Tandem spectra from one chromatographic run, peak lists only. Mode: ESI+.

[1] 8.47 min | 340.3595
88.0748 ... 6, 95.0758 ... 2, 143.1284 ... 2, 149.1351 ... 2, 179.1054 ... 4, 240.2280 ... 2, 321.3170 ... 3, 322.3143 ... 2, 338.3368 ... 14, 340.3566 ... 100

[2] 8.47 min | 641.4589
206.1418 ... 5, 248.1662 ... 6, 358.3427 ... 5, 637.4984 ... 6, 638.4632 ... 10, 638.5134 ... 9, 639.4348 ... 19, 639.4943 ... 6, 639.9185 ... 7, 641.4590 ... 100

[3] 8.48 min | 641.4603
101.0786 ... 4, 159.1306 ... 6, 187.1306 ... 5, 361.1980 ... 5, 638.4409 ... 7, 638.7587 ... 4, 639.4208 ... 14, 639.4747 ... 10, 639.9261 ... 5, 641.4578 ... 100

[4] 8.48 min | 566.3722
183.1023 ... 9, 281.2994 ... 17, 282.2810 ... 46, 299.3079 ... 9, 309.3225 ... 14, 310.3115 ... 53, 311.3150 ... 11, 423.3674 ... 11, 563.3716 ... 15, 566.3705 ... 100

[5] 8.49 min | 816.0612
87.0436 ... 7, 175.1404 ... 6, 313.2090 ... 6, 561.3616 ... 6, 812.5349 ... 6, 812.5850 ... 5, 813.0833 ... 7, 813.5836 ... 26, 814.5463 ... 20, 816.0654 ... 100

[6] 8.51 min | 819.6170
815.0837 ... 5, 815.5569 ... 100, 815.6380 ... 9, 816.0601 ... 93, 816.2118 ... 5, 816.5655 ... 52, 816.6347 ... 5, 817.0632 ... 29, 817.5569 ... 20, 819.6163 ... 75

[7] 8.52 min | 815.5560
99.1173 ... 6, 117.0816 ... 4, 175.1297 ... 4, 302.2019 ... 6, 503.3227 ... 4, 811.5417 ... 9, 812.5616 ... 9, 813.0844 ... 7, 813.5884 ... 11, 815.5602 ... 100

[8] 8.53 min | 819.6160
99.0775 ... 3, 117.0923 ... 5, 175.1339 ... 3, 493.3813 ... 3, 815.5644 ... 51, 816.0679 ... 71, 816.5627 ... 41, 817.0596 ... 14, 817.5976 ... 20, 819.6135 ... 100

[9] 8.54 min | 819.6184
195.1438 ... 3, 389.2493 ... 3, 815.5573 ... 49, 816.0605 ... 64, 816.5641 ... 32, 816.6730 ... 3, 817.0574 ... 10, 817.5901 ... 15, 817.8878 ... 3, 819.6178 ... 100

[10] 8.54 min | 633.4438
87.0461 ... 9, 101.0780 ... 12, 113.0688 ... 7, 205.1927 ... 7, 211.0912 ... 13, 410.2048 ... 7, 630.4347 ... 9, 630.4745 ... 10, 631.4384 ... 31, 633.4500 ... 100

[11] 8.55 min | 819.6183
117.0918 ... 4, 247.1535 ... 4, 277.2175 ... 3, 815.5591 ... 50, 816.0590 ... 68, 816.4984 ... 3, 816.5699 ... 23, 817.0714 ... 12, 817.5955 ... 27, 819.6142 ... 100

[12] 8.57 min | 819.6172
161.0977 ... 5, 175.1324 ... 6, 651.4775 ... 4, 815.5694 ... 31, 816.0624 ... 32, 816.5710 ... 17, 817.0615 ... 7, 817.5950 ... 44, 817.9040 ... 7, 819.6163 ... 100

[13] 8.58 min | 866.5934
233.1686 ... 11, 337.9172 ... 8, 353.2583 ... 8, 805.5818 ... 9, 863.6432 ... 37, 864.1177 ... 10, 864.5497 ... 12, 864.5980 ... 14, 864.6600 ... 17, 866.5959 ... 100

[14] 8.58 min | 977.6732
228.2006 ... 11, 235.1299 ... 5, 417.8899 ... 4, 544.8168 ... 4, 973.6509 ... 6, 973.7520 ... 4, 974.6581 ... 5, 975.6030 ... 5, 975.6953 ... 6, 977.6796 ... 100

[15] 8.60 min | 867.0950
117.0915 ... 8, 175.1329 ... 7, 505.3193 ... 7, 863.6332 ... 28, 864.1267 ... 19, 864.6238 ... 27, 864.6812 ... 12, 865.0977 ... 8, 865.5859 ... 17, 867.0972 ... 100

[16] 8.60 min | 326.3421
85.0986 ... 6, 165.0499 ... 7, 191.0668 ... 6, 212.8840 ... 8, 213.8823 ... 6, 233.1614 ... 6, 239.1528 ... 6, 243.2225 ... 10, 324.3249 ... 11, 326.3411 ... 100

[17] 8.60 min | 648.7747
245.0989 ... 31, 314.2057 ... 29, 351.2237 ... 28, 391.2363 ... 53, 415.3004 ... 41, 439.3111 ... 28, 612.5615 ... 28, 645.4828 ... 100, 646.4946 ... 41, 646.5283 ... 51

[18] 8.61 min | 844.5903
108.0843 ... 7, 117.0905 ... 10, 175.1358 ... 6, 250.7186 ... 6, 255.1804 ... 7, 758.5112 ... 9, 841.5428 ... 15, 841.6038 ... 10, 842.5936 ... 12, 844.5823 ... 100

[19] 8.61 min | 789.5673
743.5657 ... 10, 785.5318 ... 18, 785.5856 ... 10, 786.5233 ... 11, 786.6154 ... 6, 787.0370 ... 10, 787.4808 ... 7, 787.5467 ... 17, 788.0646 ... 7, 789.5721 ... 100

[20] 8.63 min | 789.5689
117.0917 ... 10, 743.5731 ... 9, 785.4888 ... 9, 785.5488 ... 9, 785.6255 ... 10, 786.0165 ... 16, 786.5464 ... 17, 787.0297 ... 15, 787.5630 ... 21, 789.5667 ... 100

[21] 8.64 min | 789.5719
184.0708 ... 13, 217.1023 ... 12, 743.5763 ... 17, 786.4678 ... 15, 786.5284 ... 14, 786.5485 ... 15, 787.0493 ... 14, 787.5382 ... 22, 787.5966 ... 13, 789.5681 ... 100

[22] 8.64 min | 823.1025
117.0890 ... 29, 159.1398 ... 11, 262.1982 ... 16, 291.2192 ... 27, 320.2491 ... 14, 819.5270 ... 14, 819.6152 ... 100, 820.2053 ... 13, 820.6274 ... 44, 821.5421 ... 21

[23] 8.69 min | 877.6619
117.0896 ... 6, 195.1436 ... 6, 217.1017 ... 5, 219.1532 ... 5, 797.0213 ... 5, 873.5896 ... 10, 874.1011 ... 6, 874.6104 ... 5, 875.6381 ... 12, 877.6559 ... 100

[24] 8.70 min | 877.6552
158.1243 ... 3, 207.1569 ... 3, 473.3636 ... 3, 661.4563 ... 3, 873.6051 ... 10, 874.1185 ... 10, 874.5474 ... 7, 874.6299 ... 4, 875.6356 ... 14, 877.6588 ... 100

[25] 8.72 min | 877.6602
115.0776 ... 3, 117.0928 ... 6, 296.2517 ... 4, 297.1667 ... 3, 410.7502 ... 3, 873.6579 ... 3, 874.1022 ... 7, 874.6171 ... 5, 875.6352 ... 21, 877.6606 ... 100

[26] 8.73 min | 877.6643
175.1371 ... 4, 255.1853 ... 5, 873.6088 ... 14, 873.6677 ... 4, 874.1075 ... 13, 874.6061 ... 4, 875.0909 ... 9, 875.2861 ... 4, 875.6425 ... 30, 877.6567 ... 100

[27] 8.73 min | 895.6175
205.0840 ... 12, 282.2052 ... 12, 353.2200 ... 8, 764.4360 ... 8, 891.6187 ... 13, 892.6334 ... 10, 892.6810 ... 9, 893.1430 ... 11, 893.6428 ... 25, 895.6210 ... 100

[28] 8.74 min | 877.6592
115.0731 ... 5, 117.0928 ... 6, 175.1325 ... 5, 873.5988 ... 19, 874.1041 ... 32, 874.6069 ... 13, 875.0616 ... 6, 875.1047 ... 7, 875.6495 ... 49, 877.6560 ... 100

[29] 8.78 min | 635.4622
117.0921 ... 15, 166.1324 ... 15, 211.0939 ... 40, 285.1983 ... 28, 521.3193 ... 22, 617.4595 ... 38, 632.4269 ... 26, 632.4544 ... 20, 633.4349 ... 77, 635.4578 ... 100

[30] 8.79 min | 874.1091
81.0310 ... 6, 118.0985 ... 6, 215.1489 ... 11, 225.1358 ... 7, 291.2142 ... 8, 780.4265 ... 6, 871.1071 ... 13, 871.6503 ... 24, 872.5916 ... 40, 874.1021 ... 100

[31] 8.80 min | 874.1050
175.1363 ... 8, 525.3672 ... 6, 564.3898 ... 6, 795.5549 ... 8, 870.6086 ... 14, 871.1279 ... 9, 871.5597 ... 6, 871.6328 ... 23, 872.5964 ... 7, 874.1005 ... 100

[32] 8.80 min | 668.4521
117.0938 ... 23, 234.8334 ... 10, 250.2141 ... 16, 261.0920 ... 12, 616.1119 ... 10, 624.4321 ... 11, 665.4388 ... 28, 665.5007 ... 22, 666.4369 ... 18, 668.4514 ... 100

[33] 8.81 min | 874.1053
101.0960 ... 6, 117.0917 ... 8, 331.2306 ... 5, 737.5163 ... 5, 870.6174 ... 5, 871.1281 ... 6, 871.6186 ... 12, 872.1127 ... 8, 872.5910 ... 16, 874.1052 ... 100

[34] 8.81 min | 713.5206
163.0661 ... 4, 166.1222 ... 3, 502.8795 ... 3, 503.6939 ... 3, 513.3147 ... 4, 640.4957 ... 3, 643.4374 ... 3, 710.4575 ... 6, 711.5302 ... 8, 713.5147 ... 100

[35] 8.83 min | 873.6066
117.0893 ... 10, 197.1405 ... 4, 351.1970 ... 4, 867.1846 ... 6, 869.5912 ... 5, 870.6137 ... 4, 871.1323 ... 9, 871.2659 ... 5, 871.6043 ... 10, 873.6022 ... 100

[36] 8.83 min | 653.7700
81.0299 ... 59, 99.0786 ... 82, 133.0858 ... 70, 137.1031 ... 97, 195.8097 ... 62, 205.1585 ... 74, 233.1793 ... 81, 401.2273 ... 71, 447.2983 ... 100, 651.4179 ... 74

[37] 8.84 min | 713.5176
117.0910 ... 7, 163.1483 ... 3, 175.1362 ... 3, 215.1375 ... 3, 710.3915 ... 3, 710.4922 ... 5, 711.4741 ... 6, 711.5259 ... 5, 712.0060 ... 3, 713.5170 ... 100

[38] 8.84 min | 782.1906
117.0930 ... 14, 217.1064 ... 11, 351.2253 ... 10, 361.0226 ... 12, 447.1206 ... 26, 661.5574 ... 11, 779.5092 ... 20, 780.5145 ... 15, 780.5630 ... 11, 782.1857 ... 100

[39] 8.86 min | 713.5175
117.0888 ... 14, 157.1195 ... 9, 175.1472 ... 8, 401.2834 ... 7, 491.3340 ... 7, 563.3738 ... 8, 710.4764 ... 8, 711.4985 ... 10, 711.5408 ... 18, 713.5173 ... 100

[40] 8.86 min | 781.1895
137.1074 ... 16, 300.0477 ... 11, 338.2343 ... 12, 371.1031 ... 11, 430.0837 ... 16, 445.2736 ... 16, 777.5499 ... 17, 778.5359 ... 12, 779.5350 ... 13, 781.1893 ... 100

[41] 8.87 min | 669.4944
228.1662 ... 7, 323.1656 ... 6, 385.2403 ... 6, 415.2643 ... 7, 427.3333 ... 7, 666.4486 ... 7, 666.5397 ... 6, 666.5684 ... 6, 667.4094 ... 6, 669.4860 ... 100

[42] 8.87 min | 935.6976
246.1680 ... 8, 283.2592 ... 5, 437.3295 ... 5, 621.4116 ... 6, 926.1052 ... 6, 932.6446 ... 7, 933.6299 ... 8, 933.6969 ... 15, 933.7899 ... 5, 935.7000 ... 100

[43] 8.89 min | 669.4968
137.1289 ... 6, 280.2148 ... 6, 300.2932 ... 7, 365.2007 ... 7, 540.3312 ... 7, 666.4473 ... 6, 666.5251 ... 8, 667.2248 ... 9, 667.4987 ... 15, 669.4922 ... 100

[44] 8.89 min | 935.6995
175.1500 ... 4, 244.1664 ... 9, 277.2018 ... 5, 340.2675 ... 4, 477.3128 ... 5, 679.4694 ... 5, 845.5786 ... 4, 932.6196 ... 9, 933.6859 ... 42, 935.7006 ... 100

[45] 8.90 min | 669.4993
115.0774 ... 10, 117.0901 ... 12, 166.1314 ... 8, 195.1466 ... 8, 312.2993 ... 8, 380.2511 ... 7, 666.4653 ... 8, 666.5040 ... 10, 667.4589 ... 15, 669.4910 ... 100

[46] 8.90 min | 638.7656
117.0890 ... 67, 223.0965 ... 79, 233.1685 ... 64, 247.8327 ... 74, 282.2820 ... 91, 467.3105 ... 64, 604.3994 ... 60, 635.4254 ... 95, 635.5151 ... 88, 636.4509 ... 100

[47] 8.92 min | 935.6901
127.1101 ... 5, 141.0181 ... 5, 257.1534 ... 5, 273.1857 ... 6, 578.9424 ... 5, 605.4131 ... 5, 932.6636 ... 9, 933.5779 ... 6, 933.6829 ... 26, 935.6996 ... 100

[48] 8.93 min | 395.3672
81.0726 ... 14, 90.0641 ... 8, 105.0695 ... 11, 131.0817 ... 12, 148.1117 ... 8, 159.1150 ... 10, 195.1220 ... 9, 393.2106 ... 13, 393.3010 ... 9, 395.3702 ... 100

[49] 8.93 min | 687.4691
117.0898 ... 19, 175.1391 ... 9, 227.8120 ... 10, 229.1143 ... 9, 330.2531 ... 10, 401.2370 ... 10, 684.4708 ... 16, 685.4485 ... 17, 685.5228 ... 58, 687.4625 ... 100

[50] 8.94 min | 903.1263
108.0877 ... 15, 390.2994 ... 8, 717.4398 ... 8, 859.6436 ... 12, 899.6203 ... 14, 900.1304 ... 8, 900.3307 ... 8, 900.6232 ... 14, 901.1356 ... 9, 903.1315 ... 100

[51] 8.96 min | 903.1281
117.0904 ... 14, 576.5030 ... 8, 784.5041 ... 7, 899.5713 ... 7, 899.6552 ... 8, 899.9570 ... 7, 900.6254 ... 9, 900.6932 ... 13, 901.5709 ... 11, 903.1218 ... 100

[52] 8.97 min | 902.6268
175.1299 ... 7, 233.1777 ... 9, 320.2401 ... 5, 367.2631 ... 9, 635.0912 ... 4, 899.6467 ... 8, 899.7001 ... 5, 900.6298 ... 14, 901.1188 ... 6, 902.6225 ... 100

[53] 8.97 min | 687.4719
117.0884 ... 14, 323.2864 ... 12, 404.2434 ... 13, 429.2683 ... 12, 554.4090 ... 12, 684.4992 ... 32, 685.4528 ... 24, 685.5148 ... 28, 685.5753 ... 23, 687.4631 ... 100

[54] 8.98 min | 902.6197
159.1369 ... 5, 175.1365 ... 8, 701.5100 ... 4, 898.5568 ... 4, 899.6308 ... 10, 899.9334 ... 5, 900.1676 ... 7, 900.6328 ... 14, 900.9592 ... 5, 902.6223 ... 100

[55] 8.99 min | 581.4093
117.0964 ... 11, 133.0949 ... 10, 283.2867 ... 13, 578.4521 ... 11, 579.0479 ... 11, 579.4252 ... 16, 579.4632 ... 18, 579.5429 ... 21, 579.5667 ... 19, 581.4145 ... 100

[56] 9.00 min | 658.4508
87.0443 ... 29, 117.0928 ... 16, 215.1514 ... 17, 401.2289 ... 40, 491.3159 ... 21, 654.4750 ... 24, 654.9537 ... 42, 655.4630 ... 38, 655.5192 ... 22, 658.4480 ... 100

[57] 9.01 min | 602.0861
117.0875 ... 7, 307.2034 ... 7, 317.1759 ... 30, 318.1746 ... 14, 319.1882 ... 7, 409.2669 ... 10, 411.3605 ... 100, 412.3662 ... 40, 516.3554 ... 7, 599.4806 ... 8

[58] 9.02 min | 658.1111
117.0920 ... 27, 378.2067 ... 20, 401.2334 ... 31, 403.2462 ... 35, 654.4415 ... 37, 654.4713 ... 38, 654.9590 ... 49, 655.9637 ... 24, 656.5173 ... 19, 658.1114 ... 100

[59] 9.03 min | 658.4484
117.0929 ... 22, 175.1321 ... 19, 233.1733 ... 23, 401.2309 ... 30, 403.2533 ... 22, 654.9608 ... 42, 655.4572 ... 38, 655.7039 ... 18, 655.9827 ... 20, 658.4469 ... 100

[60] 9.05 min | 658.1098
85.0989 ... 11, 215.1463 ... 17, 310.3044 ... 12, 496.3347 ... 12, 654.4690 ... 28, 654.9611 ... 43, 655.4591 ... 47, 655.5267 ... 12, 656.4485 ... 17, 658.1101 ... 100

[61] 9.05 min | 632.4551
108.0879 ... 94, 117.0916 ... 54, 175.1300 ... 100, 233.1738 ... 79, 301.1955 ... 57, 319.2632 ... 53, 593.5008 ... 60, 628.7511 ... 56, 629.3844 ... 56, 629.4925 ... 69

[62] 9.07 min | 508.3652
143.0012 ... 11, 221.1577 ... 10, 224.0971 ... 9, 287.1506 ... 9, 310.3105 ... 11, 477.8190 ... 9, 492.4865 ... 11, 506.3611 ... 17, 506.4752 ... 13, 508.3675 ... 100

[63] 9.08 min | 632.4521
108.0875 ... 65, 117.0906 ... 79, 211.0961 ... 48, 233.1648 ... 56, 294.1102 ... 49, 302.2104 ... 64, 628.7643 ... 67, 629.0894 ... 100, 629.4182 ... 71, 629.4792 ... 95

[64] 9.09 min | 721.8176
133.0809 ... 22, 173.0781 ... 23, 427.0007 ... 21, 585.9556 ... 21, 642.4577 ... 21, 718.5355 ... 22, 719.3994 ... 22, 719.4969 ... 33, 719.9907 ... 20, 721.8190 ... 100

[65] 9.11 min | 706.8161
99.0758 ... 23, 117.0875 ... 24, 157.1256 ... 19, 233.1742 ... 22, 371.1715 ... 19, 652.2387 ... 23, 703.4726 ... 28, 703.5159 ... 21, 704.9968 ... 65, 706.8091 ... 100

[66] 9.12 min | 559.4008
139.0777 ... 7, 231.1799 ... 7, 257.2392 ... 7, 505.8647 ... 7, 545.4138 ... 10, 549.4113 ... 8, 556.4487 ... 10, 556.7231 ... 7, 557.4331 ... 16, 559.4042 ... 100

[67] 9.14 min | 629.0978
99.0800 ... 17, 108.0869 ... 11, 115.0742 ... 11, 117.0862 ... 15, 137.1047 ... 16, 190.8991 ... 33, 291.2156 ... 11, 625.4465 ... 24, 627.4647 ... 20, 629.0941 ... 100

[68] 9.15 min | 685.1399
117.0889 ... 11, 137.1046 ... 9, 175.1304 ... 11, 257.8344 ... 13, 391.2932 ... 9, 420.2696 ... 9, 555.3628 ... 10, 682.4624 ... 20, 682.9742 ... 30, 683.4835 ... 100

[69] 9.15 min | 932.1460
149.0254 ... 9, 242.1795 ... 6, 426.2363 ... 7, 595.0693 ... 6, 877.8367 ... 6, 927.9858 ... 7, 929.6543 ... 14, 929.7195 ... 11, 930.6322 ... 16, 932.1483 ... 100

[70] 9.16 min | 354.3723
81.0668 ... 4, 211.1689 ... 4, 229.9715 ... 4, 235.1327 ... 4, 279.1528 ... 4, 310.3553 ... 4, 312.3588 ... 5, 335.3009 ... 5, 352.1840 ... 7, 354.3742 ... 100

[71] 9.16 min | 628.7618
85.1029 ... 14, 103.0803 ... 19, 117.0926 ... 24, 166.1238 ... 21, 215.1440 ... 21, 274.6966 ... 19, 291.0742 ... 14, 563.4169 ... 17, 625.1251 ... 17, 628.7564 ... 100

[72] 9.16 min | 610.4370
108.0854 ... 31, 117.0899 ... 14, 175.1343 ... 20, 195.1661 ... 13, 195.8040 ... 25, 513.3351 ... 16, 607.4054 ... 25, 607.4847 ... 12, 607.5873 ... 14, 610.4324 ... 100

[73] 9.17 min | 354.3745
123.0430 ... 2, 135.0786 ... 3, 264.2434 ... 3, 291.2697 ... 2, 295.0624 ... 3, 311.2998 ... 4, 312.3668 ... 5, 316.1917 ... 3, 352.2245 ... 5, 354.3724 ... 100

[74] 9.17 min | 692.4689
87.0470 ... 11, 100.0838 ... 11, 186.1240 ... 12, 190.8994 ... 19, 233.1794 ... 17, 308.2997 ... 12, 371.2519 ... 11, 689.5045 ... 16, 690.4922 ... 15, 692.4703 ... 100

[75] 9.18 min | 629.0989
108.0846 ... 28, 117.0918 ... 25, 156.0966 ... 12, 190.8988 ... 10, 215.1473 ... 19, 233.1718 ... 14, 273.1853 ... 11, 290.8253 ... 15, 297.1203 ... 10, 629.0936 ... 100

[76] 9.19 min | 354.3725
98.9840 ... 3, 181.0093 ... 3, 199.1148 ... 3, 217.0765 ... 2, 227.1997 ... 2, 239.2104 ... 2, 331.7917 ... 3, 340.3766 ... 3, 352.2253 ... 3, 354.3722 ... 100

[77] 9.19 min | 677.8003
117.0905 ... 27, 175.1334 ... 17, 177.1192 ... 10, 215.1404 ... 11, 233.1738 ... 16, 291.2201 ... 10, 331.2238 ... 11, 674.4823 ... 11, 675.4824 ... 14, 677.7967 ... 100

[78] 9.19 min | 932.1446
325.2704 ... 7, 330.2337 ... 8, 505.3344 ... 9, 795.5505 ... 11, 928.6653 ... 7, 929.1790 ... 18, 929.6674 ... 17, 930.5264 ... 8, 930.6204 ... 16, 932.1539 ... 100

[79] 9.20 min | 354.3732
93.0689 ... 1, 102.0928 ... 1, 113.0880 ... 1, 175.1302 ... 1, 233.0779 ... 1, 268.1703 ... 1, 282.2767 ... 1, 312.3655 ... 1, 352.2157 ... 1, 354.3742 ... 100

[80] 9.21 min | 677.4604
99.0783 ... 17, 186.1377 ... 18, 245.1567 ... 18, 302.7088 ... 23, 336.7218 ... 15, 674.4392 ... 17, 675.3848 ... 21, 675.4923 ... 25, 675.5996 ... 17, 677.4575 ... 100

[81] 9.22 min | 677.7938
108.0853 ... 42, 234.8338 ... 11, 277.1845 ... 11, 281.8564 ... 11, 282.2785 ... 18, 342.9561 ... 12, 509.3636 ... 14, 647.8517 ... 13, 675.4561 ... 12, 677.7935 ... 100

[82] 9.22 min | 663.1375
108.0825 ... 13, 174.0822 ... 8, 175.1363 ... 15, 259.1508 ... 8, 259.2295 ... 8, 389.2548 ... 14, 495.2778 ... 8, 660.4796 ... 27, 660.9622 ... 12, 661.4683 ... 100

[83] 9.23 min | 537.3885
83.0865 ... 5, 117.9572 ... 5, 135.1188 ... 6, 137.0966 ... 4, 175.1341 ... 4, 283.2795 ... 6, 394.9762 ... 5, 397.3027 ... 4, 488.3253 ... 4, 537.3907 ... 100

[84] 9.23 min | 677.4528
137.0980 ... 15, 409.2703 ... 14, 436.2857 ... 13, 641.4219 ... 19, 674.4910 ... 16, 675.3641 ... 20, 675.4378 ... 26, 675.4752 ... 28, 675.8229 ... 15, 677.4512 ... 100

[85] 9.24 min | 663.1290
89.0606 ... 10, 108.0837 ... 10, 121.0645 ... 9, 195.1474 ... 11, 195.8012 ... 11, 240.8388 ... 12, 660.4609 ... 25, 660.9421 ... 10, 661.4697 ... 100, 663.1226 ... 48

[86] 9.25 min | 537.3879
132.9890 ... 4, 155.1054 ... 4, 188.1011 ... 4, 229.0972 ... 4, 282.2754 ... 10, 291.2018 ... 5, 300.3141 ... 5, 315.2660 ... 4, 336.8014 ... 6, 537.3892 ... 100

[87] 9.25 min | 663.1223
79.0610 ... 7, 115.0795 ... 9, 137.1070 ... 8, 196.1427 ... 9, 424.2332 ... 7, 551.3145 ... 8, 563.3855 ... 8, 660.4462 ... 30, 661.4653 ... 100, 663.1157 ... 42

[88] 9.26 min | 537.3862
81.0660 ... 5, 149.1318 ... 9, 203.0564 ... 12, 259.1192 ... 5, 283.2739 ... 7, 342.3547 ... 6, 518.5042 ... 7, 535.3240 ... 12, 535.3787 ... 8, 537.3854 ... 100

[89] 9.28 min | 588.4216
90.9774 ... 8, 117.0949 ... 10, 212.1362 ... 8, 357.2608 ... 13, 559.4134 ... 8, 574.8845 ... 8, 585.2870 ... 11, 585.4492 ... 9, 586.4143 ... 14, 588.4163 ... 100

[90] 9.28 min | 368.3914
85.0999 ... 6, 115.0852 ... 8, 130.0970 ... 17, 143.0103 ... 8, 226.1149 ... 6, 237.1602 ... 6, 299.0651 ... 7, 355.2182 ... 7, 366.3061 ... 6, 368.3892 ... 100

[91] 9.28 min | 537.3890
203.0548 ... 9, 223.0900 ... 6, 254.2258 ... 5, 256.2000 ... 6, 282.1297 ... 6, 282.2759 ... 10, 328.2535 ... 5, 381.7965 ... 9, 535.4655 ... 6, 537.3857 ... 100

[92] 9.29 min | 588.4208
93.0687 ... 7, 221.1413 ... 7, 272.9227 ... 7, 543.3661 ... 7, 548.8337 ... 9, 558.0260 ... 12, 585.4260 ... 9, 585.4894 ... 10, 586.0554 ... 7, 588.4201 ... 100

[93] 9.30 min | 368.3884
113.0736 ... 10, 116.1114 ... 4, 130.0983 ... 6, 131.0793 ... 5, 142.8732 ... 3, 257.1895 ... 3, 342.1662 ... 4, 349.3429 ... 6, 366.3673 ... 4, 368.3883 ... 100

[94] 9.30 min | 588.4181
141.1635 ... 11, 199.2057 ... 8, 310.3115 ... 14, 311.3102 ... 8, 397.1917 ... 8, 558.0171 ... 8, 559.0175 ... 9, 586.0312 ... 9, 586.4264 ... 9, 588.4193 ... 100

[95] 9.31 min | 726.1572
137.1120 ... 38, 141.1607 ... 42, 175.1261 ... 41, 462.3245 ... 36, 493.2576 ... 34, 607.3990 ... 35, 722.8478 ... 41, 724.4816 ... 40, 724.5175 ... 36, 726.1653 ... 100

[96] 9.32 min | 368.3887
113.0680 ... 3, 114.0372 ... 2, 114.0753 ... 2, 130.0955 ... 2, 131.0780 ... 3, 217.1931 ... 2, 228.2372 ... 3, 237.1027 ... 2, 366.3873 ... 4, 368.3882 ... 100

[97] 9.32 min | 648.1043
115.0753 ... 15, 117.0903 ... 17, 137.1117 ... 18, 233.1765 ... 19, 505.3325 ... 12, 640.8393 ... 12, 645.4774 ... 14, 646.4525 ... 11, 646.4937 ... 16, 648.1064 ... 100

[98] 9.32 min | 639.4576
81.0346 ... 14, 203.0546 ... 17, 231.1569 ... 14, 335.1866 ... 21, 380.2449 ... 15, 409.2690 ... 18, 483.3503 ... 16, 636.4257 ... 29, 636.5133 ... 14, 639.4531 ... 100

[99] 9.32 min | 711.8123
117.0873 ... 54, 119.0939 ... 20, 247.8266 ... 24, 283.2546 ... 30, 465.3082 ... 19, 499.6920 ... 18, 611.4122 ... 18, 668.1840 ... 22, 709.5625 ... 26, 711.8176 ... 100

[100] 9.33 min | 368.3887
86.0585 ... 4, 130.0967 ... 7, 132.9795 ... 4, 226.0997 ... 4, 259.0476 ... 4, 269.1053 ... 4, 291.1962 ... 6, 323.1996 ... 4, 349.1948 ... 3, 368.3895 ... 100
